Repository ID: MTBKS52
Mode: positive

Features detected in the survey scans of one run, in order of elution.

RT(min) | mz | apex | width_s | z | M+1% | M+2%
8.53 | 182.982 | 3.0e1 | 7 | - | - | -
8.53 | 497.307 | 2.1e1 | 4 | - | - | -
8.56 | 154.998 | 3.1e1 | 8 | - | - | -
8.56 | 201.007 | 2.3e1 | 9 | - | - | -
8.57 | 111.985 | 2.9e1 | 21 | - | - | -
8.57 | 115.968 | 2.4e1 | 6 | - | - | -
8.58 | 143.955 | 1.7e1 | 6 | - | - | -
8.62 | 186.960 | 4.9e1 | 7 | - | - | -
8.63 | 100.509 | 2.8e1 | 26 | - | - | -
8.64 | 145.931 | 1.8e1 | 6 | - | - | -
8.65 | 113.020 | 1.3e1 | 4 | - | - | -
8.66 | 112.963 | 2.3e1 | 2 | - | - | -
8.69 | 143.960 | 2.0e1 | 6 | - | - | -
8.69 | 201.010 | 1.6e1 | 4 | - | - | -
8.69 | 112.517 | 1.2e1 | 5 | - | - | -
8.70 | 128.953 | 6.3e1 | 25 | - | - | -
8.72 | 154.994 | 2.6e1 | 2 | - | - | -
8.72 | 111.522 | 1.5e1 | 8 | - | - | -
8.73 | 113.017 | 1.4e1 | 5 | - | - | -
8.74 | 159.966 | 1.7e1 | 14 | - | - | -
8.76 | 111.521 | 1.7e1 | 6 | - | - | -
8.78 | 288.286 | 1.3e1 | 3 | - | - | -
8.80 | 186.963 | 4.7e1 | 6 | - | - | -
8.80 | 111.982 | 3.1e1 | 7 | - | - | -
8.83 | 154.995 | 2.6e1 | 5 | - | - | -
8.84 | 241.889 | 3.6e1 | 7 | - | - | -
8.84 | 334.239 | 1.7e1 | 5 | - | - | -
8.85 | 139.989 | 3.2e1 | 7 | - | - | -
8.85 | 114.973 | 1.6e1 | 6 | - | - | -
8.85 | 182.981 | 2.9e1 | 6 | - | - | -
8.85 | 115.966 | 2.7e1 | 6 | - | - | -
8.87 | 186.958 | 6.3e1 | 13 | - | - | -
8.90 | 100.507 | 2.2e1 | 3 | - | - | -
8.90 | 169.982 | 2.1e1 | 9 | - | - | -
8.92 | 184.983 | 2.2e1 | 6 | - | - | -
8.92 | 258.889 | 1.4e1 | 4 | - | - | -
8.93 | 186.961 | 5.0e1 | 5 | - | - | -
8.95 | 159.967 | 1.4e1 | 6 | - | - | -
8.97 | 115.965 | 2.4e1 | 4 | - | - | -
8.98 | 112.958 | 1.7e1 | 5 | - | - | -
8.99 | 128.953 | 5.9e1 | 33 | - | - | -
8.99 | 182.987 | 2.2e1 | 4 | - | - | -
9.03 | 169.977 | 2.2e1 | 18 | - | - | -
9.05 | 241.886 | 2.1e1 | 8 | - | - | -
9.06 | 281.105 | 6.0e1 | 8 | - | - | -
9.06 | 826.273 | 5.5e1 | 3 | - | - | -
9.06 | 139.990 | 2.3e1 | 10 | - | - | -
9.06 | 119.053 | 1.5e1 | 5 | - | - | -
9.07 | 487.105 | 5.4e1 | 3 | - | - | -
9.07 | 489.239 | 4.7e1 | 5 | - | - | -
9.07 | 419.222 | 3.3e1 | 8 | - | - | -
9.07 | 147.065 | 3.1e1 | 4 | - | - | -
9.08 | 486.095 | 6.9e1 | 4 | - | - | -
9.08 | 425.134 | 3.8e1 | 7 | - | - | -
9.09 | 488.261 | 3.4e1 | 6 | - | - | -
9.10 | 410.171 | 3.3e1 | 9 | - | - | -
9.10 | 182.982 | 2.3e1 | 4 | - | - | -
9.12 | 222.045 | 1.3e1 | 5 | - | - | -
9.14 | 159.972 | 1.8e1 | 12 | - | - | -
9.14 | 129.057 | 1.5e1 | 5 | - | - | -
9.14 | 143.959 | 1.4e1 | 5 | - | - | -
9.15 | 111.522 | 1.7e1 | 5 | - | - | -
9.16 | 419.230 | 4.3e1 | 4 | - | - | -
9.16 | 366.036 | 2.2e1 | 3 | - | - | -
9.16 | 321.039 | 1.4e1 | 4 | - | - | -
9.17 | 467.222 | 3.8e1 | 4 | - | - | -
9.17 | 147.062 | 1.9e1 | 5 | - | - | -
9.17 | 114.966 | 1.3e1 | 8 | - | - | -
9.18 | 389.191 | 5.8e1 | 7 | - | - | -
9.18 | 433.246 | 4.6e1 | 6 | - | - | -
9.18 | 111.519 | 2.5e1 | 22 | - | - | -
9.18 | 795.337 | 2.3e1 | 3 | - | - | -
9.18 | 102.094 | 1.8e1 | 12 | - | - | -
9.18 | 440.095 | 1.5e1 | 3 | - | - | -
9.18 | 425.141 | 4.1e1 | 5 | - | - | -
9.18 | 489.249 | 2.4e1 | 3 | - | - | -
9.21 | 115.966 | 2.5e1 | 8 | - | - | -
9.22 | 171.993 | 1.7e1 | 8 | - | - | -
9.23 | 186.961 | 5.9e1 | 13 | - | - | -
9.26 | 201.007 | 2.5e1 | 7 | - | - | -
9.26 | 159.962 | 1.3e1 | 4 | - | - | -
9.28 | 111.982 | 2.8e1 | 4 | - | - | -
9.28 | 158.005 | 1.4e1 | 6 | - | - | -
9.31 | 111.520 | 2.6e1 | 4 | - | - | -
9.31 | 145.940 | 1.7e1 | 6 | - | - | -
9.31 | 159.970 | 1.6e1 | 6 | - | - | -
9.32 | 112.960 | 2.0e1 | 10 | - | - | -
9.34 | 139.987 | 3.0e1 | 11 | - | - | -
9.34 | 143.962 | 2.4e1 | 9 | - | - | -
9.35 | 201.009 | 2.0e1 | 8 | - | - | -
9.35 | 275.201 | 2.0e1 | 3 | - | - | -
9.35 | 113.014 | 1.6e1 | 4 | - | - | -
9.37 | 228.271 | 2.3e1 | 3 | - | - | -
9.37 | 288.289 | 2.2e1 | 4 | - | - | -
9.38 | 241.884 | 2.5e1 | 13 | - | - | -
9.39 | 169.974 | 1.8e1 | 5 | - | - | -
9.39 | 158.005 | 1.4e1 | 7 | - | - | -
9.40 | 114.970 | 1.3e1 | 9 | - | - | -
9.41 | 139.990 | 2.3e1 | 3 | - | - | -
9.42 | 143.960 | 3.0e1 | 3 | - | - | -
9.43 | 171.995 | 1.3e1 | 6 | - | - | -
9.44 | 130.968 | 5.8e1 | 32 | - | - | -
9.44 | 112.956 | 1.7e1 | 4 | - | - | -
9.46 | 111.519 | 2.0e1 | 6 | - | - | -
9.46 | 140.988 | 1.8e1 | 3 | - | - | -
9.48 | 182.988 | 2.5e1 | 6 | - | - | -
9.48 | 258.895 | 1.7e1 | 4 | - | - | -
9.50 | 182.984 | 3.6e1 | 5 | - | - | -
9.50 | 114.975 | 1.3e1 | 7 | - | - | -
9.51 | 241.886 | 2.6e1 | 7 | - | - | -
9.52 | 100.508 | 3.3e1 | 29 | - | - | -
9.52 | 293.211 | 1.4e1 | 5 | - | - | -
9.52 | 112.515 | 1.3e1 | 4 | - | - | -
9.53 | 154.996 | 2.9e1 | 5 | - | - | -
9.54 | 275.199 | 2.6e1 | 9 | - | - | -
9.54 | 102.093 | 1.5e1 | 4 | - | - | -
9.55 | 156.972 | 1.3e1 | 9 | - | - | -
9.56 | 186.957 | 5.9e1 | 12 | - | - | -
9.56 | 145.937 | 1.9e1 | 2 | - | - | -
9.56 | 182.979 | 2.8e1 | 5 | - | - | -
9.59 | 186.960 | 5.6e1 | 12 | - | - | -
9.60 | 130.971 | 4.4e1 | 5 | - | - | -
9.61 | 154.994 | 3.1e1 | 10 | - | - | -
9.61 | 111.981 | 2.4e1 | 14 | - | - | -
9.62 | 201.010 | 2.0e1 | 3 | - | - | -
9.62 | 194.122 | 1.3e1 | 7 | - | - | -
9.65 | 241.885 | 2.1e1 | 7 | - | - | -
9.67 | 275.204 | 3.5e1 | 3 | - | - | -
9.67 | 293.210 | 2.0e1 | 6 | - | - | -
9.67 | 145.928 | 1.2e1 | 10 | - | - | -
9.69 | 143.961 | 2.5e1 | 3 | - | - | -
9.69 | 114.967 | 1.3e1 | 12 | - | - | -
9.73 | 128.952 | 5.2e1 | 14 | - | - | -
9.73 | 241.889 | 2.4e1 | 5 | - | - | -
9.74 | 111.521 | 2.3e1 | 17 | - | - | -
9.74 | 159.968 | 1.3e1 | 3 | - | - | -
9.77 | 182.984 | 3.2e1 | 8 | - | - | -
9.79 | 130.968 | 4.2e1 | 9 | - | - | -
9.82 | 182.981 | 2.9e1 | 7 | - | - | -
9.83 | 100.507 | 2.6e1 | 5 | - | - | -
9.83 | 139.991 | 3.4e1 | 3 | - | - | -
9.83 | 154.995 | 2.9e1 | 14 | - | - | -
9.83 | 275.203 | 1.6e1 | 3 | - | - | -
9.85 | 183.081 | 7.1e1 | 9 | - | - | -
9.85 | 186.960 | 5.7e1 | 16 | - | - | -
9.85 | 115.967 | 2.7e1 | 26 | - | - | -
9.85 | 201.012 | 2.6e1 | 7 | - | - | -
9.87 | 159.967 | 1.6e1 | 3 | - | - | -
9.89 | 143.962 | 2.0e1 | 9 | - | - | -
9.90 | 153.978 | 1.3e1 | 4 | - | - | -
9.91 | 139.991 | 3.6e1 | 6 | - | - | -
9.91 | 140.994 | 1.8e1 | 10 | - | - | -
9.94 | 130.968 | 4.3e1 | 6 | - | - | -
9.95 | 128.954 | 5.3e1 | 16 | - | - | -
9.96 | 111.983 | 2.8e1 | 18 | - | - | -
9.97 | 241.890 | 3.0e1 | 7 | - | - | -
10.00 | 113.014 | 1.5e1 | 5 | - | - | -
10.01 | 115.967 | 2.2e1 | 5 | - | - | -
10.04 | 140.999 | 1.5e1 | 7 | - | - | -
10.05 | 184.988 | 2.1e1 | 9 | - | - | -
10.05 | 153.985 | 1.2e1 | 8 | - | - | -
10.06 | 460.272 | 4.9e1 | 7 | - | - | -
10.06 | 130.968 | 4.1e1 | 7 | - | - | -
10.06 | 182.982 | 3.1e1 | 5 | - | - | -
10.08 | 112.515 | 1.5e1 | 5 | - | - | -
10.09 | 140.996 | 1.6e1 | 5 | - | - | -
10.10 | 139.988 | 2.9e1 | 5 | - | - | -
10.11 | 115.965 | 2.7e1 | 16 | - | - | -
10.11 | 169.980 | 1.4e1 | 10 | - | - | -
10.12 | 186.959 | 4.2e1 | 4 | - | - | -
10.12 | 145.934 | 1.3e1 | 4 | - | - | -
10.13 | 337.239 | 7.0e1 | 4 | - | - | -
10.13 | 191.178 | 3.0e1 | 5 | - | - | -
10.13 | 113.016 | 1.5e1 | 8 | - | - | -
10.14 | 361.320 | 1.4e1 | 5 | - | - | -
10.15 | 111.521 | 2.4e1 | 24 | - | - | -
10.15 | 143.957 | 2.0e1 | 5 | - | - | -
10.16 | 241.888 | 2.5e1 | 3 | - | - | -
10.16 | 293.211 | 1.6e1 | 3 | - | - | -
10.16 | 112.518 | 1.6e1 | 12 | - | - | -
10.17 | 112.962 | 1.5e1 | 5 | - | - | -
10.18 | 154.999 | 3.1e1 | 4 | - | - | -
10.20 | 186.962 | 4.7e1 | 12 | - | - | -
10.20 | 130.970 | 4.5e1 | 6 | - | - | -
10.20 | 139.989 | 3.9e1 | 9 | - | - | -
10.22 | 115.963 | 2.9e1 | 4 | - | - | -
10.22 | 184.985 | 2.6e1 | 5 | - | - | -
10.22 | 111.983 | 2.2e1 | 10 | - | - | -
10.23 | 346.300 | 5.7e1 | 7 | 1 | 30 | -
10.23 | 381.264 | 4.3e1 | 4 | - | - | -
10.23 | 209.197 | 1.4e1 | 4 | - | - | -
10.24 | 346.296 | 6.5e1 | 12 | - | - | -
10.24 | 121.101 | 1.5e1 | 4 | - | - | -
10.25 | 360.316 | 6.1e1 | 14 | - | - | -
10.25 | 209.189 | 1.4e1 | 4 | - | - | -
10.27 | 285.119 | 3.5e1 | 7 | - | - | -
10.27 | 781.295 | 1.7e1 | 6 | - | - | -
10.27 | 830.229 | 1.6e1 | 4 | - | - | -
10.27 | 571.246 | 5.9e1 | 9 | - | - | -
10.27 | 703.838 | 2.7e1 | 6 | - | - | -
10.27 | 572.240 | 1.7e1 | 6 | - | - | -
10.27 | 448.373 | 1.3e1 | 3 | - | - | -
10.28 | 1043.029 | 7.0e1 | 4 | 2 | 164 | -
10.28 | 243.212 | 6.9e1 | 5 | - | - | -
10.28 | 707.328 | 6.0e1 | 4 | - | - | -
10.28 | 1406.650 | 5.9e1 | 3 | 1 | 81 | -
10.28 | 1370.780 | 5.2e1 | 4 | 1 | 73 | -
10.28 | 568.233 | 4.9e1 | 4 | - | - | -
10.28 | 516.319 | 4.4e1 | 5 | - | - | -
10.28 | 1353.751 | 4.2e1 | 3 | - | - | -
10.28 | 715.337 | 3.5e1 | 8 | - | - | -
10.28 | 1408.681 | 3.2e1 | 3 | - | - | -
10.28 | 1381.196 | 2.8e1 | 3 | - | - | -
10.28 | 615.299 | 2.8e1 | 3 | - | - | -
10.28 | 309.207 | 2.6e1 | 8 | - | - | -
10.28 | 573.244 | 2.4e1 | 6 | - | - | -
10.28 | 1383.722 | 2.3e1 | 3 | - | - | -
10.28 | 461.287 | 2.2e1 | 4 | - | - | -
10.28 | 163.149 | 1.5e1 | 3 | - | - | -
10.28 | 413.213 | 1.2e1 | 4 | - | - | -
10.29 | 678.377 | 5.6e1 | 7 | - | - | -
10.29 | 262.230 | 5.0e1 | 7 | - | - | -
10.29 | 369.144 | 4.2e1 | 4 | - | - | -
10.29 | 731.802 | 3.2e1 | 9 | - | - | -
10.29 | 575.265 | 2.5e1 | 3 | - | - | -
10.29 | 1335.715 | 2.4e1 | 4 | - | - | -
10.29 | 415.210 | 2.0e1 | 6 | - | - | -
10.30 | 369.152 | 3.0e1 | 8 | - | - | -
10.30 | 1354.777 | 2.9e1 | 3 | - | - | -
10.30 | 365.649 | 2.8e1 | 6 | - | - | -
10.30 | 707.827 | 2.5e1 | 5 | - | - | -
10.30 | 405.337 | 2.3e1 | 4 | - | - | -
10.30 | 735.282 | 1.5e1 | 5 | - | - | -
10.31 | 1380.715 | 1.8e1 | 2 | - | - | -
10.32 | 1045.033 | 3.9e1 | 3 | - | - | -
10.32 | 673.314 | 1.9e1 | 3 | - | - | -
10.33 | 735.299 | 2.3e1 | 5 | - | - | -
10.33 | 286.126 | 1.7e1 | 6 | - | - | -
10.33 | 171.994 | 1.2e1 | 8 | - | - | -
10.34 | 381.263 | 6.9e1 | 9 | - | - | -
10.34 | 376.309 | 3.7e1 | 9 | - | - | -
10.34 | 128.955 | 3.2e1 | 5 | - | - | -
10.34 | 130.966 | 2.8e1 | 7 | - | - | -
10.34 | 201.012 | 1.6e1 | 7 | - | - | -
10.35 | 405.343 | 3.5e1 | 4 | - | - | -
10.35 | 337.232 | 2.3e1 | 4 | - | - | -
10.35 | 830.216 | 1.5e1 | 3 | - | - | -
10.36 | 341.269 | 2.6e1 | 5 | - | - | -
10.36 | 151.097 | 2.3e1 | 10 | - | - | -
10.36 | 112.520 | 1.3e1 | 7 | - | - | -
10.37 | 115.965 | 2.2e1 | 11 | - | - | -
10.37 | 734.303 | 2.0e1 | 7 | - | - | -
10.38 | 448.365 | 3.4e1 | 7 | - | - | -
10.41 | 184.990 | 2.1e1 | 3 | - | - | -
10.41 | 376.304 | 1.7e1 | 5 | - | - | -
10.42 | 425.287 | 1.9e1 | 4 | - | - | -
10.42 | 382.268 | 1.4e1 | 4 | - | - | -
10.43 | 154.996 | 3.1e1 | 9 | - | - | -
10.43 | 111.520 | 2.6e1 | 5 | - | - | -
10.43 | 169.976 | 1.8e1 | 8 | - | - | -
10.44 | 452.245 | 2.6e1 | 4 | - | - | -
10.46 | 492.275 | 4.6e1 | 5 | - | - | -
10.46 | 434.343 | 1.9e1 | 3 | - | - | -
10.46 | 617.245 | 1.3e1 | 8 | - | - | -
10.47 | 139.991 | 3.1e1 | 8 | - | - | -
10.47 | 241.886 | 2.2e1 | 9 | - | - | -
10.47 | 113.013 | 1.3e1 | 8 | - | - | -
10.49 | 111.523 | 2.2e1 | 4 | - | - | -
10.49 | 112.962 | 2.0e1 | 4 | - | - | -
10.49 | 186.962 | 5.2e1 | 6 | - | - | -
10.50 | 142.960 | 1.4e1 | 5 | - | - | -
10.54 | 702.347 | 4.4e1 | 5 | - | - | -
10.54 | 728.286 | 4.1e1 | 5 | - | - | -
10.55 | 569.240 | 4.4e1 | 6 | - | - | -
10.55 | 571.242 | 3.4e1 | 8 | - | - | -
10.55 | 285.122 | 3.3e1 | 4 | 2 | 39 | -
10.55 | 730.785 | 2.8e1 | 8 | - | - | -
10.55 | 710.424 | 1.3e1 | 4 | - | - | -
10.56 | 1353.739 | 4.4e1 | 4 | - | - | -
10.56 | 715.329 | 3.9e1 | 5 | - | - | -
10.56 | 731.784 | 3.7e1 | 4 | - | - | -
10.56 | 1407.640 | 3.5e1 | 3 | - | - | -
10.56 | 498.324 | 3.3e1 | 3 | - | - | -
10.56 | 286.120 | 3.0e1 | 9 | - | - | -
10.56 | 1406.669 | 2.8e1 | 5 | - | - | -
10.56 | 309.204 | 2.7e1 | 6 | - | - | -
10.56 | 703.833 | 2.5e1 | 7 | - | - | -
10.56 | 673.300 | 2.2e1 | 6 | - | - | -
10.56 | 291.199 | 1.4e1 | 3 | - | - | -
10.57 | 243.213 | 5.9e1 | 6 | - | - | -
10.57 | 269.180 | 3.2e1 | 5 | - | - | -
10.57 | 1370.764 | 3.0e1 | 5 | 1 | 127 | -
10.57 | 633.275 | 1.7e1 | 5 | - | - | -
10.57 | 229.143 | 1.6e1 | 4 | - | - | -
10.57 | 692.304 | 1.6e1 | 3 | - | - | -
10.57 | 648.201 | 1.5e1 | 4 | - | - | -
10.58 | 678.391 | 2.5e1 | 5 | - | - | -
10.58 | 102.091 | 1.5e1 | 3 | - | - | -
10.58 | 293.211 | 1.4e1 | 4 | - | - | -
10.59 | 595.290 | 6.2e1 | 7 | - | - | -
10.59 | 577.271 | 3.5e1 | 6 | - | - | -
10.59 | 368.649 | 3.5e1 | 4 | - | - | -
10.60 | 577.285 | 2.9e1 | 10 | 1 | 59 | -
10.60 | 723.437 | 1.9e1 | 5 | - | - | -
10.60 | 184.989 | 2.3e1 | 7 | - | - | -
10.60 | 668.344 | 1.7e1 | 5 | - | - | -
10.61 | 660.361 | 3.3e1 | 4 | - | - | -
10.61 | 596.295 | 2.0e1 | 6 | - | - | -
10.63 | 365.639 | 1.3e1 | 5 | - | - | -
10.64 | 733.292 | 4.9e1 | 3 | - | - | -
10.64 | 432.210 | 1.5e1 | 6 | - | - | -
10.64 | 795.202 | 1.5e1 | 6 | - | - | -
10.65 | 368.645 | 2.1e1 | 2 | - | - | -
10.66 | 113.967 | 5.3e1 | 3 | - | - | -
10.66 | 241.890 | 2.0e1 | 4 | - | - | -
10.67 | 140.995 | 1.5e1 | 7 | - | - | -
10.68 | 291.206 | 1.4e1 | 4 | - | - | -
10.68 | 304.291 | 1.3e1 | 3 | - | - | -
10.71 | 139.990 | 3.5e1 | 13 | - | - | -
10.72 | 186.961 | 4.7e1 | 8 | - | - | -
10.74 | 113.964 | 6.8e1 | 6 | - | - | -
10.74 | 182.984 | 3.1e1 | 19 | - | - | -
10.74 | 201.013 | 1.6e1 | 5 | - | - | -
10.75 | 112.961 | 1.7e1 | 5 | - | - | -
10.76 | 112.517 | 1.9e1 | 8 | - | - | -
10.76 | 154.995 | 3.1e1 | 4 | - | - | -
10.76 | 143.960 | 2.6e1 | 33 | - | - | -
10.76 | 111.520 | 2.4e1 | 17 | - | - | -
10.81 | 186.965 | 3.6e1 | 3 | - | - | -
10.81 | 185.984 | 1.6e1 | 5 | - | - | -
10.81 | 159.969 | 1.5e1 | 8 | - | - | -
10.82 | 130.967 | 3.7e1 | 26 | - | - | -
10.84 | 139.989 | 4.0e1 | 18 | - | - | -
10.84 | 115.966 | 2.8e1 | 27 | - | - | -
10.84 | 111.984 | 1.8e1 | 4 | - | - | -
10.85 | 128.952 | 4.1e1 | 60 | - | - | -
10.85 | 182.986 | 3.4e1 | 5 | - | - | -
10.86 | 241.885 | 2.6e1 | 6 | - | - | -
10.87 | 113.965 | 6.9e1 | 13 | 1 | 15 | -
10.87 | 112.521 | 1.5e1 | 9 | - | - | -
10.91 | 201.009 | 1.7e1 | 10 | - | - | -
10.93 | 335.137 | 1.6e1 | 6 | - | - | -
10.93 | 333.139 | 3.7e1 | 3 | - | - | -
10.93 | 331.135 | 3.3e1 | 6 | - | - | -
10.93 | 140.997 | 1.7e1 | 4 | - | - | -
10.93 | 117.964 | 1.5e1 | 4 | - | - | -
10.94 | 348.142 | 5.2e1 | 8 | - | - | -
10.94 | 111.522 | 3.4e1 | 10 | - | - | -
10.95 | 349.149 | 2.2e1 | 5 | - | - | -
10.95 | 578.294 | 1.7e1 | 4 | - | - | -
10.95 | 259.209 | 1.7e1 | 4 | - | - | -
10.97 | 110.019 | 5.0e1 | 72 | - | - | -
10.98 | 130.967 | 3.4e1 | 21 | - | - | -
10.98 | 112.517 | 1.9e1 | 16 | - | - | -
10.98 | 169.973 | 1.4e1 | 4 | - | - | -
10.98 | 351.149 | 3.4e1 | 3 | - | - | -
10.98 | 330.125 | 1.9e1 | 5 | - | - | -
10.99 | 184.982 | 2.9e1 | 3 | - | - | -
11.01 | 113.966 | 6.2e1 | 32 | - | - | -
11.01 | 430.890 | 2.1e1 | 3 | - | - | -
11.03 | 186.964 | 4.2e1 | 6 | - | - | -
11.03 | 154.989 | 3.0e1 | 4 | - | - | -
11.03 | 143.964 | 2.5e1 | 5 | - | - | -
11.04 | 111.981 | 2.1e1 | 3 | - | - | -
11.05 | 355.280 | 3.7e1 | 6 | - | - | -
11.06 | 701.366 | 2.0e1 | 8 | - | - | -
11.06 | 263.233 | 2.0e1 | 3 | - | - | -
11.07 | 111.521 | 3.1e1 | 30 | - | - | -
11.07 | 115.965 | 3.0e1 | 16 | - | - | -
11.07 | 184.982 | 2.4e1 | 3 | - | - | -
11.10 | 506.270 | 3.5e1 | 7 | - | - | -
11.11 | 300.976 | 2.2e1 | 5 | - | - | -
11.12 | 558.172 | 4.9e1 | 6 | - | - | -
11.12 | 527.232 | 3.6e1 | 9 | - | - | -
11.12 | 140.994 | 2.1e1 | 8 | - | - | -
11.13 | 469.233 | 4.4e1 | 5 | - | - | -
11.13 | 1009.502 | 2.0e1 | 5 | - | - | -
11.14 | 558.165 | 5.0e1 | 8 | - | - | -
11.14 | 559.173 | 3.5e1 | 8 | - | - | -
11.17 | 158.961 | 6.6e1 | 13 | - | - | -
11.17 | 143.962 | 2.4e1 | 8 | - | - | -
11.17 | 494.319 | 1.7e1 | 7 | - | - | -
11.18 | 561.168 | 3.7e1 | 8 | - | - | -
11.18 | 186.962 | 3.6e1 | 6 | - | - | -
11.18 | 500.278 | 1.3e1 | 3 | - | - | -
11.18 | 563.176 | 1.3e1 | 3 | - | - | -
11.19 | 982.544 | 3.5e1 | 3 | - | - | -
11.19 | 527.244 | 3.4e1 | 5 | - | - | -
11.20 | 100.509 | 3.6e1 | 54 | - | - | -
11.20 | 184.987 | 3.1e1 | 5 | - | - | -
11.22 | 291.197 | 2.6e1 | 7 | - | - | -
11.22 | 154.995 | 2.3e1 | 4 | - | - | -
11.22 | 112.519 | 2.1e1 | 5 | - | - | -
11.23 | 139.987 | 4.2e1 | 11 | - | - | -
11.23 | 240.105 | 3.7e1 | 3 | - | - | -
11.23 | 288.632 | 3.4e1 | 5 | - | - | -
11.24 | 452.244 | 6.9e1 | 6 | - | - | -
11.24 | 240.100 | 4.3e1 | 7 | - | - | -
11.24 | 338.284 | 2.4e1 | 4 | - | - | -
11.24 | 548.302 | 1.8e1 | 3 | - | - | -
